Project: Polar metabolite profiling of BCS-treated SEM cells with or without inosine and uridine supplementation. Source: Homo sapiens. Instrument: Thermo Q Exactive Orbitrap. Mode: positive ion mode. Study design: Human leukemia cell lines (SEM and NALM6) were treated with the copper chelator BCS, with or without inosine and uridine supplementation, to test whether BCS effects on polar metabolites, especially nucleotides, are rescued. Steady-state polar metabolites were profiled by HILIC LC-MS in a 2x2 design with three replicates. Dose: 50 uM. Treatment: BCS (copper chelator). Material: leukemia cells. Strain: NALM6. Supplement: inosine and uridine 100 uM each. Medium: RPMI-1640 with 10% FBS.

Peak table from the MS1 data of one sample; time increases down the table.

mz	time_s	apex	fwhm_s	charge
331.169	6	1.1e5	9	-
287.236	7	1.2e5	15	-
100.076	8	8.2e4	98	-
404.121	9	9.1e4	17	-
341.351	9	8.2e4	17	-
647.643	10	1.1e5	11	-
420.116	10	1.1e5	21	-
285.297	10	9.4e4	7	-
239.106	10	7.7e4	12	-
434.334	10	7.7e4	23	-
75.074	10	6.8e4	7	-
115.054	12	1.0e5	18	-
128.034	12	1.0e5	38	-
326.280	12	9.3e4	11	-
221.096	12	9.2e4	15	-
682.421	12	9.0e4	84	-
287.090	12	7.6e4	21	-
549.232	12	6.8e4	11	-
367.376	13	1.6e5	17	-
593.597	13	1.1e5	15	-
537.192	14	7.3e5	25	-
311.179	14	5.3e5	20	1
403.118	14	3.2e5	21	-
421.128	14	1.4e5	25	-
751.408	14	1.2e5	40	-
338.368	14	9.5e4	12	-
399.377	14	8.3e4	11	-
297.289	14	7.6e4	11	-
319.078	15	1.6e5	19	-
336.105	16	1.9e5	18	-
647.400	16	1.2e5	8	-
183.138	16	8.8e4	70	-
234.091	16	8.0e4	12	-
244.205	16	6.2e4	13	-
340.357	17	2.1e5	30	1
271.115	17	1.4e5	23	-
680.433	17	8.8e4	57	-
114.066	17	7.5e4	8	-
149.132	17	6.7e4	9	-
537.536	17	6.7e4	36	-
167.154	19	1.6e5	19	-
195.185	19	1.5e5	18	-
138.066	19	1.3e5	31	-
133.079	19	8.6e4	88	-
283.078	20	9.6e5	25	1
549.507	20	3.9e5	100	1
252.101	20	1.3e5	22	-
475.414	20	1.2e5	36	-
223.217	20	1.1e5	14	-
153.139	20	8.3e4	14	-
185.092	20	8.3e4	92	-
73.716	20	8.0e4	68	-
119.040	20	7.4e4	5	-
181.170	21	3.0e5	18	-
200.184	21	8.9e4	97	-
239.128	21	8.1e4	90	-
269.079	21	7.1e4	17	-
752.405	22	1.1e5	36	-
151.112	22	8.0e4	12	-
113.071	22	6.8e4	13	-
211.096	22	5.4e4	6	-
548.504	23	9.9e5	100	-
750.405	23	2.0e5	38	-
71.939	25	9.8e5	32	-
71.938	25	2.8e5	102	-
167.034	25	6.1e4	14	-
125.096	25	5.6e4	10	-
666.463	25	5.0e4	10	-
267.083	26	4.5e5	34	1
184.112	26	1.1e5	20	-
141.066	26	8.0e4	48	-
324.216	26	4.8e4	12	-
156.081	27	2.2e5	21	-
647.514	27	1.3e5	99	-
191.164	27	6.7e4	81	-
72.162	28	9.3e4	94	-
343.295	28	7.3e4	36	-
177.127	28	5.7e4	12	-
297.242	28	5.5e4	10	-
621.494	28	4.7e4	7	-
145.076	29	2.6e5	19	-
165.018	29	5.3e4	18	-
576.534	29	4.9e4	10	-
299.073	31	1.1e5	33	-
367.132	31	9.0e4	33	-
197.117	31	4.8e4	19	-
330.336	32	2.8e5	37	1
434.311	32	8.4e4	75	-
686.436	32	7.0e4	14	-
246.242	33	4.4e5	19	1
218.211	33	3.0e5	24	-
275.277	33	2.0e5	20	-
165.091	33	7.7e4	39	-
319.284	33	7.0e4	14	-
343.154	33	6.3e4	50	-
144.927	33	6.0e4	21	-
173.201	34	7.6e4	84	-
272.185	34	7.2e4	84	-
188.176	34	6.7e4	47	-
193.122	34	6.6e4	42	-
240.142	34	5.6e4	10	-
358.367	35	5.7e5	67	1
72.050	35	4.3e5	101	-
249.185	35	5.4e4	24	-
416.264	36	5.9e4	24	-
277.179	36	5.9e4	33	-
161.132	36	4.9e4	13	-
263.081	38	1.9e5	41	-
718.573	38	5.8e4	12	-
782.566	38	5.7e4	11	-
430.243	38	4.6e4	13	-
113.071	39	6.8e4	20	-
338.157	39	6.3e4	12	-
136.076	39	5.1e4	7	-
184.073	39	5.1e4	8	-
127.050	40	6.7e4	26	-
212.201	40	5.9e4	22	-
126.055	40	5.7e4	8	-
165.127	40	5.0e4	14	-
367.268	40	4.9e4	11	-
448.363	41	8.1e4	22	-
124.039	41	7.1e4	47	-
123.040	41	6.9e4	71	-
648.404	41	5.9e4	85	-
796.540	41	5.4e4	24	-
392.313	42	5.5e4	7	-
114.066	44	6.2e4	42	-
398.178	44	5.8e4	27	-
211.133	44	5.5e4	11	-
163.050	45	5.8e4	22	-
186.112	45	4.6e4	12	-
85.076	46	1.8e5	11	-
71.085	46	5.6e4	7	-
71.939	47	9.1e5	19	-
151.112	47	5.6e4	32	-
227.175	47	5.5e4	11	-
354.248	47	5.5e4	12	-
211.097	47	5.4e4	12	-
222.112	47	5.2e4	19	-
403.232	47	5.2e4	10	-
298.127	48	5.3e4	11	-
658.509	48	5.2e4	22	-
293.195	48	5.0e4	11	-
318.300	50	7.5e4	10	-
195.138	50	7.2e4	79	-
784.582	50	6.1e4	14	-
285.290	50	5.4e4	19	-
138.055	51	8.8e4	88	-
312.326	51	5.0e4	11	-
271.115	51	4.8e4	13	-
164.067	52	5.3e4	10	-
302.244	53	8.2e4	54	-
324.216	53	4.6e4	18	-
476.306	54	5.6e4	6	-
294.227	54	5.2e4	28	-
90.091	56	5.9e4	32	-
386.326	56	5.4e4	18	-
71.085	56	4.6e4	7	-
144.927	57	5.5e4	13	-
439.382	57	5.0e4	8	-
702.535	57	4.8e4	8	-
244.154	58	9.6e4	91	-
179.107	58	6.7e4	39	-
177.127	58	5.4e4	17	-
139.112	59	6.3e4	68	-
254.121	60	5.4e4	13	-
175.119	60	5.0e4	10	-
537.536	60	5.0e4	13	-
319.284	60	4.8e4	12	-
296.258	60	4.6e4	16	-
170.081	62	6.1e4	16	-
140.082	63	8.9e4	45	-
156.077	63	8.7e4	56	-
733.555	63	6.1e4	10	-
329.153	63	6.1e4	30	-
323.015	63	5.0e4	13	-
129.066	63	4.9e4	25	-
225.148	64	6.2e4	12	-
125.096	64	5.7e4	19	-
186.112	65	5.9e4	42	-
198.112	65	5.1e4	12	-
113.071	65	4.9e4	13	-
267.195	66	9.2e4	86	-
438.221	66	7.6e4	45	-
200.201	66	5.7e4	6	-
213.168	66	4.8e4	7	-
156.102	68	9.8e4	92	-
449.337	68	6.4e4	26	-
273.253	68	6.0e4	5	-
237.169	69	9.4e4	91	-
522.252	69	7.9e4	78	-
211.133	69	6.2e4	51	-
326.305	69	5.9e4	42	-
171.102	69	5.2e4	13	-
354.227	69	5.0e4	10	-
197.117	69	4.8e4	10	-
556.441	70	4.7e4	11	-
295.153	71	8.8e4	66	-
124.039	71	7.7e4	35	-
224.164	71	5.9e4	38	-
